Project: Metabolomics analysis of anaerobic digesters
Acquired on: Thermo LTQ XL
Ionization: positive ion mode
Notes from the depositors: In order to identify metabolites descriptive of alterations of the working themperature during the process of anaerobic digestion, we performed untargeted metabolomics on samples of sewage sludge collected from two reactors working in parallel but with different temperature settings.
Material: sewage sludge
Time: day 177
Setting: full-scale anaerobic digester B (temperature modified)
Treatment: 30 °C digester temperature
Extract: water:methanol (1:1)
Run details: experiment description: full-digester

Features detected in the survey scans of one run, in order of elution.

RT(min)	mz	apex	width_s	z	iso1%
2.77	306.263	1.7e4	23	-	-
2.77	289.041	1.5e4	12	-	-
2.77	285.031	1.0e4	6	-	-
2.78	711.069	1.8e5	123	-	-
2.78	300.201	5.0e4	72	-	-
2.78	227.175	2.8e4	27	-	-
2.78	287.116	1.2e4	35	-	-
2.78	82.052	7.8e3	7	-	-
2.80	338.050	7.2e4	26	-	-
2.80	408.368	8.0e3	37	-	-
2.81	713.066	2.0e5	33	1	6
2.81	177.043	1.2e5	19	-	-
2.81	285.046	6.4e4	24	-	-
2.81	283.049	4.2e4	19	-	-
2.81	83.060	4.2e4	26	-	-
2.81	181.037	2.9e4	21	-	-
2.81	145.096	1.3e4	56	-	-
2.81	452.394	9.3e3	8	-	-
2.81	259.115	9.2e3	24	-	-
2.83	114.091	1.2e4	49	-	-
2.83	415.324	8.5e3	8	-	-
2.84	232.043	2.0e4	20	-	-
2.84	512.414	9.1e3	23	-	-
2.86	458.346	2.9e4	53	-	-
2.86	526.430	1.5e4	15	-	-
2.86	305.156	1.1e4	30	-	-
2.87	496.420	8.8e3	27	-	-
2.92	252.102	1.3e4	17	-	-
2.92	88.063	1.1e4	17	-	-
2.92	81.044	8.7e3	17	-	-
2.93	59.060	2.4e5	8	-	-
2.96	88.063	1.2e4	8	-	-
2.99	268.096	1.1e4	12	-	-
2.99	301.205	9.7e3	31	-	-
3.01	136.061	3.9e5	7	-	-
3.02	546.399	1.0e4	25	-	-
3.04	181.027	1.1e4	16	-	-
3.06	252.103	1.5e4	13	-	-
3.07	64.015	2.1e5	9	-	-
3.07	60.044	2.0e5	5	-	-
3.07	252.095	7.8e3	18	-	-
3.09	468.389	7.7e3	40	-	-
3.10	159.043	1.9e4	14	-	-
3.13	137.043	2.2e4	13	-	-
3.13	252.115	2.2e4	24	-	-
3.15	64.015	1.7e5	5	-	-
3.15	268.096	2.8e4	6	-	-
3.15	181.027	1.5e4	14	-	-
3.15	252.122	8.8e3	21	-	-
3.15	268.087	8.5e3	25	-	-
3.16	88.075	2.1e5	15	-	-
3.16	286.118	9.2e3	5	-	-
3.18	268.083	7.9e3	9	-	-
3.18	268.124	7.6e3	20	-	-
3.19	270.107	1.5e4	15	-	-
3.21	60.044	2.1e5	12	1	2
3.21	253.106	3.1e4	28	-	-
3.22	79.989	3.0e5	4	-	-
3.22	268.167	9.1e3	20	-	-
3.22	137.022	9.0e3	27	-	-
3.22	137.068	8.6e3	29	-	-
3.24	111.066	1.5e4	9	-	-
3.24	162.946	1.3e4	16	-	-
3.25	269.101	3.8e4	39	-	-
3.25	142.016	3.5e4	9	-	-
3.27	266.088	1.0e4	11	-	-
3.27	96.921	9.0e3	10	-	-
3.27	252.096	8.4e3	17	-	-
3.29	64.015	1.9e5	6	-	-
3.29	268.110	3.5e4	18	-	-
3.29	268.117	1.3e4	25	-	-
3.29	114.091	1.1e4	23	-	-
3.29	270.111	9.5e3	5	-	-
3.30	268.119	1.1e4	29	-	-
3.30	553.210	1.0e4	30	-	-
3.32	227.175	8.8e3	11	-	-
3.35	269.107	3.7e5	30	-	-
3.35	79.989	3.4e5	8	-	-
3.35	88.075	2.8e5	12	-	-
3.35	111.066	1.9e4	15	-	-
3.35	286.119	1.1e4	10	-	-
3.35	200.902	1.1e4	16	-	-
3.36	69.044	2.1e5	24	-	-
3.36	148.096	2.2e4	35	-	-
3.36	217.154	8.1e3	33	-	-
3.38	157.993	8.4e3	21	-	-
3.39	268.097	3.6e4	8	-	-
3.39	378.321	1.1e4	13	-	-
3.39	520.189	9.6e3	19	-	-
3.42	59.060	1.5e5	5	-	-
3.42	268.111	2.9e4	18	-	-
3.42	252.115	1.1e4	19	-	-
3.44	79.989	3.5e5	7	-	-
3.44	287.116	3.3e4	15	-	-
3.44	141.032	8.2e3	22	-	-
3.47	64.015	2.7e5	15	-	-
3.47	179.972	1.2e4	6	-	-
3.49	60.044	2.6e5	25	-	-
3.49	118.086	1.1e4	58	-	-
3.50	268.097	3.4e4	7	-	-
